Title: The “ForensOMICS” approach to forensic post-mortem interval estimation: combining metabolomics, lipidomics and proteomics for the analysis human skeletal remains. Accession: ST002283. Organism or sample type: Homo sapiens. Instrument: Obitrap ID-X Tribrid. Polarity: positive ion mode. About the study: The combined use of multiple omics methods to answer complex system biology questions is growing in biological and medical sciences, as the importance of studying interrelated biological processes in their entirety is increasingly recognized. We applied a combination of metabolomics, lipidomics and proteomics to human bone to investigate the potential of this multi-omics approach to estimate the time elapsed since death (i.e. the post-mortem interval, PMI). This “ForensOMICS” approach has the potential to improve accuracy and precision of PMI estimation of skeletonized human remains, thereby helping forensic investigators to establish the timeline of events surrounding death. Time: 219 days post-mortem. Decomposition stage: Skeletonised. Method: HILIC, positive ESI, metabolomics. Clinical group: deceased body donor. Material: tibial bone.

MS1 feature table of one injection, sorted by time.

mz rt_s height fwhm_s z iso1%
736.540 246 7.3e4 5 - -
141.113 247 2.0e5 5 - -
249.122 247 3.8e4 7 - -
101.059 247 3.6e4 4 - -
597.045 247 3.5e4 5 - -
705.511 248 3.4e4 13 - -
640.402 248 3.2e4 7 - -
611.720 248 3.6e4 22 - -
219.112 249 2.0e5 6 1 21
155.117 249 7.5e4 6 - -
636.444 249 6.7e4 12 3 132
553.019 249 5.2e4 5 - -
109.076 249 5.2e4 7 - -
323.109 249 3.8e4 4 - -
798.499 249 3.7e4 39 - -
710.494 249 3.5e4 10 - -
989.675 249 3.2e4 6 - -
240.151 249 3.2e4 18 - -
554.057 249 1.1e5 6 - -
508.993 249 7.9e4 6 - -
179.117 249 5.9e4 5 - -
184.144 249 5.1e4 7 - -
209.128 249 4.8e4 7 - -
627.100 249 4.8e4 25 - -
655.078 249 4.7e4 5 - -
270.144 249 4.6e4 5 - -
164.081 249 4.4e4 5 - -
700.424 249 4.3e4 8 - -
859.101 249 4.2e4 3 - -
626.395 249 3.9e4 8 - -
519.375 249 3.7e4 6 - -
727.525 249 3.6e4 13 - -
437.235 249 3.5e4 10 - -
820.508 249 3.4e4 16 - -
701.559 249 3.4e4 19 - -
196.126 249 2.9e4 3 - -
135.055 250 3.6e4 15 - -
888.611 250 3.3e4 5 - -
600.430 250 3.2e4 11 - -
140.081 251 2.0e5 6 - -
113.107 252 1.2e5 6 - -
379.248 252 3.0e4 12 - -
154.097 252 1.1e5 5 - -
173.461 253 1.4e5 2 - -
155.129 253 9.5e4 5 - -
248.073 253 9.0e4 5 - -
392.373 253 3.4e4 22 - -
250.999 253 3.3e4 61 - -
112.086 254 9.4e4 5 - -
484.379 254 4.8e4 9 - -
163.086 254 3.7e4 8 - -
788.477 254 3.4e4 3 - -
950.722 254 3.4e4 15 - -
284.178 254 3.4e4 17 - -
217.096 254 3.1e4 7 - -
414.321 254 3.1e4 20 - -
128.081 255 2.1e5 6 - -
819.508 255 1.3e5 3 - -
596.508 255 1.3e5 14 - -
160.133 255 1.2e5 5 - -
902.124 255 1.2e5 2 - -
775.984 255 1.0e5 9 - -
401.261 255 1.0e5 13 - -
258.123 255 1.0e5 7 - -
612.424 255 9.7e4 2 - -
468.388 255 8.6e4 6 - -
198.091 255 8.4e4 6 - -
175.086 255 7.9e4 9 - -
625.727 255 7.3e4 5 - -
685.563 255 6.4e4 3 - -
666.420 255 6.1e4 6 - -
564.070 255 6.0e4 7 - -
141.102 255 5.8e4 9 - -
598.418 255 5.1e4 6 - -
597.045 255 5.1e4 4 - -
423.776 255 4.9e4 12 - -
842.523 255 4.8e4 6 - -
651.788 255 4.8e4 10 - -
754.521 255 4.8e4 6 - -
107.060 255 4.7e4 6 - -
196.069 255 4.4e4 6 - -
627.434 255 4.3e4 11 - -
177.102 255 4.1e4 10 - -
126.077 255 4.0e4 4 - -
363.310 255 3.8e4 11 - -
701.558 255 3.8e4 4 - -
832.503 255 3.5e4 10 - -
144.138 255 3.4e4 4 - -
744.450 255 2.9e4 12 - -
608.096 255 3.6e4 18 - -
173.458 256 4.5e4 6 - -
800.056 257 1.8e5 6 - -
528.404 257 1.5e5 20 - -
638.971 257 1.4e5 7 - -
646.969 257 8.8e4 2 - -
902.625 257 8.4e4 5 - -
523.668 257 7.6e4 15 - -
125.090 257 6.4e4 5 - -
164.092 257 6.2e4 5 - -
166.097 257 5.7e4 7 - -
